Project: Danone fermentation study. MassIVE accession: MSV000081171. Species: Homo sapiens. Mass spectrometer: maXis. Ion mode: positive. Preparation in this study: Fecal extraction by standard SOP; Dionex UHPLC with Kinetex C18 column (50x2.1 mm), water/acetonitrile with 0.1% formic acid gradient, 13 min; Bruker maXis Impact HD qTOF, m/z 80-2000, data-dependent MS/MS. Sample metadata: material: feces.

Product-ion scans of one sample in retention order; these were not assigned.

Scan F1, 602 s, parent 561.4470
559.5171 ... 100,
561.4515 ... 92,
559.3796 ... 85,
249.1455 ... 52,
337.1013 ... 15,
559.4575 ... 12,
515.3218 ... 10,
226.9482 ... 10,
310.3108 ... 9,
336.2211 ... 7

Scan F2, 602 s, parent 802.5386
802.5383 ... 100,
800.5521 ... 26,
800.8887 ... 22,
783.8771 ... 19,
799.5839 ... 19,
800.0325 ... 13,
783.5444 ... 13,
87.0415 ... 8,
782.8627 ... 8,
799.5104 ... 8

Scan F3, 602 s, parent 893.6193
893.6163 ... 100,
539.2375 ... 46,
891.1400 ... 38,
891.6633 ... 26,
611.3983 ... 18,
889.6827 ... 16,
540.2557 ... 16,
784.2153 ... 16,
889.6353 ... 16,
890.6984 ... 14

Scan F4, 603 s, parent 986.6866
986.6915 ... 100,
87.0439 ... 46,
966.1632 ... 34,
965.6630 ... 23,
738.5035 ... 17,
966.6673 ... 15,
984.7137 ... 15,
737.4965 ... 14,
117.0905 ... 14,
679.4612 ... 13

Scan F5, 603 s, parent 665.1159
87.0445 ... 100,
409.2687 ... 69,
175.1356 ... 64,
563.3707 ... 63,
447.2884 ... 61,
117.0905 ... 60,
661.4988 ... 57,
467.3077 ... 50,
621.4150 ... 49,
665.1163 ... 47

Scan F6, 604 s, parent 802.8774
802.8789 ... 100,
800.8853 ... 69,
800.5477 ... 31,
801.2247 ... 29,
783.5422 ... 22,
799.5869 ... 21,
783.8737 ... 11,
519.3234 ... 9,
229.1420 ... 8,
438.2836 ... 8

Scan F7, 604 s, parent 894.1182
894.1229 ... 100,
539.2444 ... 36,
892.1370 ... 18,
891.1318 ... 16,
891.6754 ... 15,
890.6526 ... 12,
540.2336 ... 11,
117.0931 ... 10,
841.5758 ... 9,
841.9231 ... 9

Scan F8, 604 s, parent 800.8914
87.0442 ... 100,
797.5843 ... 100,
800.8811 ... 56,
798.5569 ... 51,
798.8781 ... 45,
798.6100 ... 44,
99.0821 ... 43,
200.1192 ... 40,
798.9205 ... 38,
229.1457 ... 37

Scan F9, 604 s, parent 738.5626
735.4492 ... 100,
738.5668 ... 73,
736.4531 ... 29,
101.0701 ... 25,
429.2586 ... 16,
736.6168 ... 12,
734.9620 ... 11,
632.4041 ... 10,
689.4434 ... 10,
735.6058 ... 9

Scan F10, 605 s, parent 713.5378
713.5312 ... 100,
401.2298 ... 73,
402.2339 ... 24,
711.5272 ... 13,
710.4487 ... 7,
668.1178 ... 5,
711.4563 ... 5,
399.2096 ... 4,
711.1411 ... 4,
710.5277 ... 4

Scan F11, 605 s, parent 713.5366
713.5349 ... 100,
401.2304 ... 80,
711.5164 ... 14,
402.2335 ... 13,
711.5583 ... 10,
711.4681 ... 7,
710.8019 ... 5,
711.1523 ... 5,
403.2408 ... 5,
711.8263 ... 5

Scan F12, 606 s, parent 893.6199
893.6216 ... 100,
891.6479 ... 35,
539.2435 ... 16,
890.6542 ... 11,
325.2121 ... 9,
583.3166 ... 7,
890.9562 ... 7,
667.8193 ... 6,
829.6080 ... 6,
613.4047 ... 6

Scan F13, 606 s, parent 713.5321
713.5306 ... 100,
401.2293 ... 68,
402.2349 ... 18,
711.5496 ... 13,
711.5087 ... 10,
710.6027 ... 6,
403.2361 ... 6,
711.4389 ... 5,
710.8115 ... 5,
215.1433 ... 3

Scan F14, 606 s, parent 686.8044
686.8000 ... 100,
667.7806 ... 21,
684.4857 ... 19,
175.1337 ... 15,
233.1765 ... 14,
683.9550 ... 11,
186.1223 ... 11,
684.5397 ... 10,
503.3318 ... 9,
683.5384 ... 8

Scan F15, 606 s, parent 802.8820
802.8837 ... 100,
801.2238 ... 33,
799.6171 ... 31,
800.8875 ... 30,
800.5433 ... 23,
800.5922 ... 17,
87.0424 ... 15,
639.4943 ... 15,
117.0921 ... 13,
783.5261 ... 12

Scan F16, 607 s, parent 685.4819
685.4757 ... 100,
667.4620 ... 73,
683.4397 ... 60,
682.5107 ... 54,
683.9486 ... 53,
389.2473 ... 45,
683.5522 ... 40,
447.2918 ... 36,
401.2249 ... 35,
667.7801 ... 35

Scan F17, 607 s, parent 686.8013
686.8004 ... 100,
117.0887 ... 15,
683.5124 ... 13,
684.8045 ... 10,
175.1311 ... 9,
684.5309 ... 9,
244.1632 ... 8,
667.4274 ... 8,
684.4597 ... 8,
685.1513 ... 7

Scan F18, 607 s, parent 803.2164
803.2233 ... 100,
800.8807 ... 40,
800.5577 ... 39,
799.6257 ... 32,
801.2202 ... 32,
801.5612 ... 22,
800.6269 ... 17,
801.6283 ... 15,
117.0894 ... 14,
87.0426 ... 13

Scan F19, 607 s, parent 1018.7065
1018.7006 ... 100,
1016.2216 ... 35,
1016.7386 ... 34,
1015.2117 ... 15,
87.0404 ... 14,
1015.7033 ... 14,
175.1265 ... 11,
932.1584 ... 8,
853.5757 ... 8,
969.6877 ... 8

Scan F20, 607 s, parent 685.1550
337.1031 ... 100,
175.1358 ... 98,
403.2445 ... 93,
667.4450 ... 82,
681.5646 ... 77,
233.1780 ... 74,
683.4985 ... 68,
157.1287 ... 66,
366.1489 ... 64,
247.8299 ... 63

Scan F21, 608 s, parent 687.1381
687.1378 ... 100,
685.4407 ... 40,
117.0918 ... 14,
685.5352 ... 12,
684.8045 ... 10,
684.4408 ... 8,
685.1529 ... 7,
403.2454 ... 7,
684.4786 ... 7,
99.0817 ... 7

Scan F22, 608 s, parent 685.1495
117.0924 ... 100,
685.1559 ... 84,
87.0448 ... 78,
683.5045 ... 73,
683.4238 ... 64,
186.1283 ... 57,
273.1849 ... 56,
305.8696 ... 54,
403.2456 ... 53,
401.2355 ... 51

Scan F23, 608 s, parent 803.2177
803.2157 ... 100,
801.5730 ... 36,
800.5576 ... 36,
801.2319 ... 35,
800.8901 ... 28,
799.6260 ... 23,
799.5470 ... 9,
87.0435 ... 9,
783.8765 ... 8,
799.8920 ... 7

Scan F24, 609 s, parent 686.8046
686.8047 ... 100,
175.1328 ... 9,
679.4686 ... 9,
685.1451 ... 9,
267.1814 ... 8,
233.1752 ... 7,
684.8218 ... 7,
87.0443 ... 6,
273.1937 ... 6,
684.4697 ... 5

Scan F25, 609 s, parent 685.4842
403.2410 ... 100,
81.0298 ... 95,
186.1187 ... 89,
87.0436 ... 83,
683.5228 ... 78,
438.2871 ... 76,
157.1216 ... 71,
244.1698 ... 64,
99.0796 ... 61,
359.2136 ... 60

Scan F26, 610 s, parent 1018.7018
1018.7008 ... 100,
1015.7278 ... 20,
1016.7354 ... 20,
1016.2227 ... 19,
87.0448 ... 16,
1015.2142 ... 11,
1016.1158 ... 8,
177.1214 ... 4,
995.1784 ... 4,
989.7031 ... 4

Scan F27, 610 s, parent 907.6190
907.6163 ... 100,
905.6440 ... 35,
905.1346 ... 32,
738.5718 ... 24,
885.1230 ... 18,
739.5643 ... 16,
903.6290 ... 16,
157.1201 ... 14,
905.7175 ... 12,
904.6248 ... 11

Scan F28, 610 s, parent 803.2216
803.2201 ... 100,
801.5676 ... 37,
801.2228 ... 22,
800.5573 ... 19,
800.8845 ... 19,
799.5887 ... 17,
799.6260 ... 16,
800.6368 ... 13,
87.0447 ... 8,
447.3047 ... 8

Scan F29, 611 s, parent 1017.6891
1017.6836 ... 100,
1015.7141 ... 35,
1015.2174 ... 19,
117.0899 ... 10,
995.1776 ... 8,
994.6729 ... 8,
87.0422 ... 6,
1013.7072 ... 6,
1014.7327 ... 5,
203.1291 ... 5

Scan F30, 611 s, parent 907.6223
907.6227 ... 100,
905.6302 ... 35,
738.5581 ... 20,
903.6305 ... 18,
884.6148 ... 16,
739.5643 ... 11,
905.7254 ... 10,
904.6874 ... 9,
885.1058 ... 9,
905.1249 ... 8

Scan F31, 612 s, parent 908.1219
908.1180 ... 100,
905.6445 ... 41,
885.1104 ... 20,
906.1328 ... 19,
738.5716 ... 15,
905.1320 ... 13,
739.5675 ... 12,
884.6132 ... 11,
885.6164 ... 10,
905.7194 ... 10

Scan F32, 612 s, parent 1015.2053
1015.2056 ... 100,
87.0439 ... 93,
994.6808 ... 45,
995.1487 ... 24,
117.0936 ... 23,
1013.2466 ... 23,
649.4061 ... 22,
995.6891 ... 20,
1012.6920 ... 19,
203.1271 ... 18

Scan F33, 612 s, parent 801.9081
799.6212 ... 100,
799.5728 ... 97,
783.5355 ... 72,
87.0433 ... 68,
798.5910 ... 60,
612.4127 ... 56,
621.4316 ... 52,
313.1984 ... 50,
496.3272 ... 50,
262.2487 ... 46

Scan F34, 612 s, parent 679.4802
365.1358 ... 100,
337.1048 ... 48,
677.4100 ... 41,
366.1431 ... 22,
338.1100 ... 14,
117.0906 ... 11,
81.0310 ... 11,
676.4474 ... 10,
87.0434 ... 9,
676.7838 ... 8

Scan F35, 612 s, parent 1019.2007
1019.2051 ... 100,
1017.6844 ... 97,
1015.7007 ... 31,
1016.2144 ... 27,
1015.1980 ... 20,
1016.7202 ... 19,
1017.2261 ... 15,
87.0423 ... 7,
995.1768 ... 7,
994.6848 ... 5

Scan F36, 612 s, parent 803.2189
803.2160 ... 100,
801.5735 ... 32,
801.2296 ... 14,
799.6149 ... 12,
800.5502 ... 11,
800.8822 ... 10,
800.6310 ... 9,
799.5582 ... 7,
783.5419 ... 7,
783.8695 ... 7

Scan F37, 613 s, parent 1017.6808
1017.6813 ... 100,
1015.2041 ... 34,
1015.7057 ... 33,
87.0425 ... 13,
995.1748 ... 10,
994.6871 ... 9,
996.1937 ... 7,
1013.7206 ... 7,
679.5280 ... 5,
995.6765 ... 5

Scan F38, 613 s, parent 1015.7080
1015.7047 ... 100,
995.6747 ... 33,
994.6752 ... 28,
995.1780 ... 23,
87.0426 ... 21,
1013.7323 ... 21,
679.4586 ... 14,
1012.7180 ... 13,
1013.2142 ... 11,
203.1371 ... 10

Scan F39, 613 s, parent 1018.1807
1018.1862 ... 100,
1016.2213 ... 22,
1015.7034 ... 22,
1015.2032 ... 21,
87.0413 ... 4,
994.6776 ... 3,
995.6780 ... 2,
995.1768 ... 2,
81.0310 ... 2,
1014.7599 ... 2

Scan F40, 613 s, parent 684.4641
87.0447 ... 100,
117.0901 ... 78,
313.1934 ... 57,
215.1433 ... 54,
684.4550 ... 51,
175.1318 ... 50,
325.2199 ... 47,
447.2983 ... 40,
679.4619 ... 40,
681.4898 ... 37

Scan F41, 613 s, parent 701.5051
701.5116 ... 100,
698.4527 ... 64,
698.9482 ... 48,
419.2511 ... 25,
699.4590 ... 20,
699.9932 ... 19,
699.5852 ... 17,
420.2551 ... 14,
698.5475 ... 13,
365.1326 ... 13

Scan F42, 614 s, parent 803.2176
803.2161 ... 100,
801.5676 ... 34,
801.2331 ... 25,
800.5474 ... 22,
800.8860 ... 13,
87.0420 ... 10,
799.6162 ... 9,
117.0892 ... 7,
496.3223 ... 7,
505.3320 ... 6

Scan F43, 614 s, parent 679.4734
365.1351 ... 100,
337.1022 ... 42,
677.4055 ... 37,
366.1386 ... 23,
338.1039 ... 11,
87.0418 ... 8,
233.1747 ... 8,
663.4511 ... 7,
273.1800 ... 7,
186.1222 ... 6

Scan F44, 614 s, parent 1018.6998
1018.7000 ... 100,
1016.7234 ... 15,
1015.7036 ... 13,
1016.2144 ... 11,
1015.2050 ... 11,
87.0439 ... 8,
994.6866 ... 7,
995.1884 ... 4,
621.4194 ... 3,
1015.6370 ... 3

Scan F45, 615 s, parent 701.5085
701.5101 ... 100,
698.4566 ... 56,
419.2525 ... 45,
699.4703 ... 40,
698.9623 ... 30,
699.9820 ... 21,
699.5646 ... 16,
420.2567 ... 11,
698.5436 ... 10,
386.2413 ... 9

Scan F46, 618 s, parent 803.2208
803.2247 ... 100,
801.5720 ... 19,
801.2294 ... 18,
800.8842 ... 8,
800.5616 ... 5,
795.5539 ... 4,
554.3723 ... 3,
737.5107 ... 3,
117.0939 ... 3,
525.3471 ... 3

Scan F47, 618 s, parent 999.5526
337.1039 ... 100,
338.1094 ... 17,
685.4333 ... 14,
686.4360 ... 6,
339.1103 ... 3,
337.0581 ... 2

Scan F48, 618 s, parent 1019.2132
1019.2101 ... 100,
1017.6830 ... 46,
1016.7435 ... 13,
1016.2241 ... 13,
1015.7167 ... 10,
1015.2051 ... 10,
1017.2306 ... 7,
87.0435 ... 5,
795.5419 ... 4,
995.1705 ... 3

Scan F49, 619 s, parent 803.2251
803.2258 ... 100,
801.5718 ... 21,
801.2372 ... 18,
800.5635 ... 5,
800.8901 ... 5,
496.3307 ... 4,
331.2323 ... 4,
799.6023 ... 4,
99.0802 ... 4,
467.3172 ... 3

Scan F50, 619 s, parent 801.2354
801.2397 ... 100,
87.0433 ... 55,
679.4645 ... 51,
525.3602 ... 45,
99.0791 ... 41,
799.6000 ... 38,
262.2521 ... 36,
799.2286 ... 36,
175.1298 ... 36,
799.6310 ... 35

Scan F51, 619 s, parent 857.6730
857.6689 ... 100,
855.6217 ... 15,
803.2234 ... 15,
802.8820 ... 15,
854.6721 ... 10,
853.6364 ... 8,
853.7150 ... 7,
803.8952 ... 7,
802.2119 ... 7,
854.6179 ... 7

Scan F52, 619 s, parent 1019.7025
1019.7151 ... 100,
1017.6894 ... 75,
1018.1895 ... 72,
1016.2290 ... 23,
1016.7226 ... 16,
1015.7198 ... 13,
1017.2332 ... 7,
1015.2125 ... 6,
795.5489 ... 5,
995.1921 ... 5

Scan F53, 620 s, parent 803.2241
803.2239 ... 100,
801.5710 ... 28,
801.2345 ... 21,
117.0903 ... 5,
800.5910 ... 4,
800.8789 ... 4,
799.5986 ... 4,
679.4628 ... 3,
795.5638 ... 3,
438.2924 ... 3

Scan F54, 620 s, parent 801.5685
801.5732 ... 100,
799.5991 ... 34,
389.2542 ... 28,
796.5621 ... 27,
799.9309 ... 25,
797.5883 ... 21,
525.8538 ... 20,
99.0794 ... 19,
679.4614 ... 19,
525.3442 ... 18

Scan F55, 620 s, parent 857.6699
857.6712 ... 100,
803.5570 ... 25,
802.8995 ... 20,
855.6504 ... 18,
803.2264 ... 15,
854.6634 ... 11,
284.2667 ... 10,
854.6039 ... 10,
853.7181 ... 7,
853.6234 ... 7

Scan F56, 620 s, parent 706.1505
365.1355 ... 100,
706.1547 ... 39,
366.1402 ... 24,
686.8013 ... 23,
687.1448 ... 15,
704.4904 ... 14,
703.5575 ... 14,
687.4700 ... 13,
704.5383 ... 13,
175.1342 ... 12

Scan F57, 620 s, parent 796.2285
793.4887 ... 100,
794.4927 ... 46,
485.2903 ... 33,
467.3152 ... 30,
525.3494 ... 29,
793.5873 ... 20,
244.1595 ... 20,
325.2196 ... 20,
233.1701 ... 17,
621.4155 ... 17

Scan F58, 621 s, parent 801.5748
801.5724 ... 100,
799.5862 ... 32,
554.3698 ... 26,
795.5497 ... 26,
175.1343 ... 23,
505.3445 ... 23,
496.3307 ... 22,
583.3914 ... 21,
525.3507 ... 20,
583.8943 ... 20

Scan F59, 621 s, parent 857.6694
857.6724 ... 100,
803.5499 ... 17,
853.6222 ... 13,
803.2173 ... 13,
802.8954 ... 12,
855.6188 ... 10,
855.6641 ... 10,
854.6120 ... 8,
853.5621 ... 7,
803.8967 ... 7

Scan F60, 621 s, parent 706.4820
365.1381 ... 100,
706.4822 ... 58,
366.1377 ... 39,
686.8146 ... 31,
704.4748 ... 26,
687.1387 ... 22,
704.5225 ... 17,
704.9652 ... 16,
687.4763 ... 15,
703.5433 ... 14
